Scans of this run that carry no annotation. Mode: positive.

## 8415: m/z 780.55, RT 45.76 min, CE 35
>30%	500.33, 502.22, 518.33, 520.23
10-30%	482.96, 501.23, 528.22, 554.47, 596.63, 627.32, 639.71, 679.71, 721.21, 722.28, 762.35
<10%	288.39, 445.78, 608.17

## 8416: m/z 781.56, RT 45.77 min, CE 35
>30%	458.76, 500.24, 501.89, 502.49, 503.44, 520.13, 597.21, 640.48
10-30%	441.12, 500.90, 518.17, 519.14, 521.08, 646.08, 722.22, 757.72, 761.28, 763.06
<10%	261.40, 453.43

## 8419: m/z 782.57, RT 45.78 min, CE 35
>30%	502.43, 520.15
<10%	317.23, 500.43, 503.47, 504.37, 522.08, 597.65, 599.28, 639.62, 735.90

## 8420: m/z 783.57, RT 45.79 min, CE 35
>30%	502.41, 520.40
10-30%	454.05, 499.97, 503.37, 505.56, 521.28, 522.59
<10%	387.16, 504.47, 599.35, 600.43, 626.52

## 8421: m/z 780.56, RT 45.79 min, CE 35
>30%	500.36, 501.62, 502.36, 520.33
10-30%	281.14, 317.52, 518.22, 596.76, 608.44, 721.08
<10%	577.54, 611.62, 722.29

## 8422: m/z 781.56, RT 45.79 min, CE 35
>30%	500.38, 502.61
10-30%	407.35, 501.38, 503.39, 507.63, 518.51, 519.25
<10%	443.65, 520.29, 597.67, 598.48, 632.03, 721.39, 722.29, 737.93

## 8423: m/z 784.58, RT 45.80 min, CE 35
>30%	502.27, 599.65, 643.29, 741.34
10-30%	387.49, 472.46, 503.28, 504.27, 518.39, 573.97, 589.04, 604.58, 644.02, 728.04
<10%	505.65, 520.68, 521.95, 524.16, 704.55, 716.49

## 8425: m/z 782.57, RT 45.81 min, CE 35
>30%	502.30, 504.41, 520.61
10-30%	500.49, 521.27, 572.40, 598.61, 665.19, 684.75, 764.91
<10%	518.18, 599.44, 630.32, 711.61

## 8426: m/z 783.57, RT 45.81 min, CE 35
>30%	502.32
10-30%	501.28, 503.51, 504.21, 520.31, 709.38
<10%	443.22, 500.13, 518.25, 519.56, 521.41, 522.45, 599.55, 600.52, 641.58, 685.36, 755.14

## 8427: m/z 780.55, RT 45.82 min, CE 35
>30%	500.21, 502.31, 518.30, 520.55, 599.30, 736.21
10-30%	331.31, 501.37, 595.42, 608.26, 630.52, 720.36, 760.25
<10%	440.12, 461.51, 505.39, 639.54, 671.51, 696.32

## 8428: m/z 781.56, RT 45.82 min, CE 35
>30%	500.45, 502.39, 503.37, 519.50, 520.35, 759.39
10-30%	518.28, 586.33, 697.60, 721.25, 737.51
<10%	268.29, 388.54, 457.12, 521.18, 583.87, 597.76, 722.41, 762.27, 764.62

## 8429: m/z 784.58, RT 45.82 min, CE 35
>30%	503.30, 553.66, 643.34
10-30%	319.36, 500.37, 502.34, 504.44, 519.49, 522.43, 599.37, 766.76
<10%	229.13, 374.54, 387.53, 399.47, 418.47, 469.45, 501.06, 520.34, 521.25, 589.30, 600.32, 619.37, 622.50, 738.05, 752.46

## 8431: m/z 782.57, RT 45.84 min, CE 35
>30%	502.38, 518.27, 520.28
10-30%	464.38, 521.75
<10%	443.38, 500.42, 504.47, 519.16, 599.38, 642.39, 760.30

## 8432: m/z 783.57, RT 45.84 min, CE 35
>30%	502.54, 503.33
10-30%	501.24, 520.29, 521.60, 599.94
<10%	462.13, 500.24, 517.96, 522.23, 723.25

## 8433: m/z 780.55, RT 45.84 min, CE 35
>30%	500.46, 520.51, 762.33
10-30%	366.20, 453.14, 471.05, 502.08, 518.41, 595.56
<10%	501.16, 596.92, 603.47, 696.11

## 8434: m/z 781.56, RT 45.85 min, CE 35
>30%	500.42, 502.13, 518.31
10-30%	451.21, 501.39, 503.36, 519.45, 520.44, 597.33, 651.29
<10%	263.29, 276.75, 441.28, 452.97, 463.40, 521.23, 609.37, 664.24, 665.48, 670.68, 700.83

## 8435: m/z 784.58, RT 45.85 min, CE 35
>30%	387.27, 521.80, 599.41, 643.35
10-30%	369.55, 455.42, 502.47, 503.50, 518.71, 519.35, 521.11, 522.57, 659.48
<10%	448.32, 474.42, 485.44, 505.56, 520.35, 622.66, 629.71, 729.23, 766.34

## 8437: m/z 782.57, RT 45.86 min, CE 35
>30%	500.20, 502.03, 520.39, 599.32, 618.40
10-30%	425.63, 512.54

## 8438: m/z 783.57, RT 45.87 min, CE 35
>30%	453.48, 501.21, 502.30, 503.41, 504.56, 520.26, 521.05
10-30%	505.55, 519.21, 600.41

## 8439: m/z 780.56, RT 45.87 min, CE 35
>30%	500.22, 502.27
10-30%	359.29, 518.19, 519.65, 608.51
<10%	453.40, 501.21, 520.27, 590.71, 597.33, 600.43, 618.64, 636.56, 639.44, 706.41, 720.11, 720.92

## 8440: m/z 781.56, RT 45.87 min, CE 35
>30%	500.30, 501.40, 503.21, 519.53, 520.33, 553.59, 599.62, 737.22
10-30%	397.36, 441.45, 502.01, 518.53, 597.51
<10%	520.95, 609.45, 616.32

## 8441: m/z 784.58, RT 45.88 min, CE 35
>30%	502.91, 643.37
10-30%	387.31, 500.48, 503.72, 504.50, 521.33, 599.33, 601.36
<10%	341.51, 407.33, 506.05, 513.56, 520.41, 522.08, 544.93, 546.50, 645.66, 674.38, 686.37, 693.75, 726.18, 731.73, 748.49, 766.58

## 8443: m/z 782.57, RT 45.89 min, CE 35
>30%	502.52, 504.57, 519.44, 520.16, 524.19
10-30%	518.76, 587.44, 597.59
<10%	500.45

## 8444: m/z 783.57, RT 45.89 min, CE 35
>30%	502.36, 520.37, 521.53
10-30%	453.08, 500.17, 503.41, 504.86, 518.36, 522.48
<10%	319.48, 447.27, 519.22, 599.34, 670.99, 750.87, 765.74

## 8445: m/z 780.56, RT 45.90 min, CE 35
>30%	500.35
10-30%	502.27, 518.22, 597.41, 639.43, 724.26, 747.80
<10%	501.45, 519.57, 520.40, 618.91, 693.81, 735.28

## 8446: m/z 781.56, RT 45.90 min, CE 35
>30%	500.42, 502.05, 503.49, 518.35, 520.32, 608.34
10-30%	502.66, 504.47, 521.30, 600.41, 683.50, 696.93
<10%	574.08, 595.61, 653.58, 746.11, 747.52

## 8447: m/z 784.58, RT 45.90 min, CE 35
>30%	387.23, 500.38, 502.23, 503.35, 504.33, 519.61, 522.24, 643.45, 644.55, 766.48
10-30%	317.32, 331.37, 453.36, 485.38, 521.61, 528.05, 546.43, 571.14, 575.40, 597.25, 598.73, 599.52, 685.51, 712.24, 716.81, 742.39, 743.76, 752.86, 767.13, 768.25
<10%	289.41, 447.91, 466.61, 604.31, 738.35

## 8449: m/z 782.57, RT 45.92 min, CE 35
>30%	502.35, 520.47
<10%	281.20, 443.21, 501.12, 504.66, 599.36, 666.21

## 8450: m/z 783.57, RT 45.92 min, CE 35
>30%	502.22, 520.38
10-30%	500.36, 503.45, 504.50, 518.35
<10%	505.23, 521.40, 522.62, 599.42, 641.38, 678.30, 721.96, 765.55

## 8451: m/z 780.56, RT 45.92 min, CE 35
>30%	500.38, 502.42, 518.56, 520.26, 597.45
10-30%	319.32, 366.12, 519.24, 608.66, 625.51, 678.97
<10%	354.37, 596.42, 664.01, 721.50

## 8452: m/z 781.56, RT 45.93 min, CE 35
>30%	499.97, 502.35, 503.33, 518.03, 519.26, 520.35, 597.04, 598.36, 640.43, 681.13
10-30%	444.19, 501.08, 618.72, 660.90, 762.53
<10%	258.20

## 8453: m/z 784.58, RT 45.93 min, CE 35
>30%	387.18, 502.42, 503.48, 504.30, 521.25, 522.44, 553.47, 630.46, 643.57, 686.82
10-30%	225.49, 333.34, 426.07, 501.45, 505.59, 520.19, 526.37, 561.16, 575.58, 601.79, 672.29, 766.39
<10%	319.41, 443.25, 455.36, 519.16, 523.57, 599.46, 600.22, 618.10, 688.61

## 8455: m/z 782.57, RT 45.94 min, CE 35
>30%	502.40
10-30%	500.69, 504.50, 520.24, 599.76, 759.23
<10%	311.03, 385.39, 518.44, 684.42

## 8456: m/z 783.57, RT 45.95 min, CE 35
>30%	502.32, 503.43, 520.30
10-30%	504.54, 505.41, 518.17, 521.31, 553.54, 597.25, 655.82
<10%	317.67, 390.34, 443.68, 519.06, 522.63, 523.70, 599.30, 600.08, 600.81, 643.68, 746.77

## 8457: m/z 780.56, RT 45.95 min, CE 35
>30%	500.25, 502.41, 520.34
10-30%	348.20, 469.18, 518.18, 640.59
<10%	454.23, 597.38, 600.51

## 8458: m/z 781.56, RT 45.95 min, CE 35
>30%	500.38, 502.39, 518.34, 521.39
10-30%	503.36, 639.73, 698.49
<10%	443.90, 469.43, 511.44, 694.12, 745.22

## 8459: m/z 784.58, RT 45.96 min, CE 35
>30%	503.47, 504.24, 643.37
10-30%	387.36, 502.75, 505.33, 520.40, 521.57, 553.53, 599.31, 748.39, 766.30
<10%	339.29, 381.23, 444.62, 456.63, 469.39, 472.10, 485.41, 519.14, 522.39, 523.28, 524.13, 575.50, 600.67, 601.39, 680.21, 685.97, 686.80, 709.33, 717.86, 738.38, 741.44, 746.23, 760.95, 762.89

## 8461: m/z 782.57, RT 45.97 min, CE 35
>30%	501.75, 502.47, 520.41, 599.67
10-30%	372.35, 500.19, 503.30, 518.42, 522.51, 566.99, 641.43, 764.06
<10%	504.37, 642.41

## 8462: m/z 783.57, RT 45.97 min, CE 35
>30%	502.33, 520.51, 521.43
10-30%	503.36, 504.46, 519.21, 599.84, 661.97
<10%	320.53, 442.88, 505.32, 518.46, 522.28, 533.48, 666.71, 723.19, 739.52, 740.37

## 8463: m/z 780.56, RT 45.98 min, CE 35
>30%	453.11, 500.50, 501.40, 502.45, 518.16, 520.32, 548.08, 608.24, 639.61, 707.30, 720.54, 722.32, 735.45
10-30%	618.37
<10%	597.32, 638.40

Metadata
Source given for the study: Spinacia oleracea
Instrument: LTQ-FT (Thermo Fisher Scientific)
Sample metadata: organism: Spinacia oleracea; cultivar: Wasesaradaakari; tissue: leaf
Title: Comparison of leaf metabolites among spinach varieties
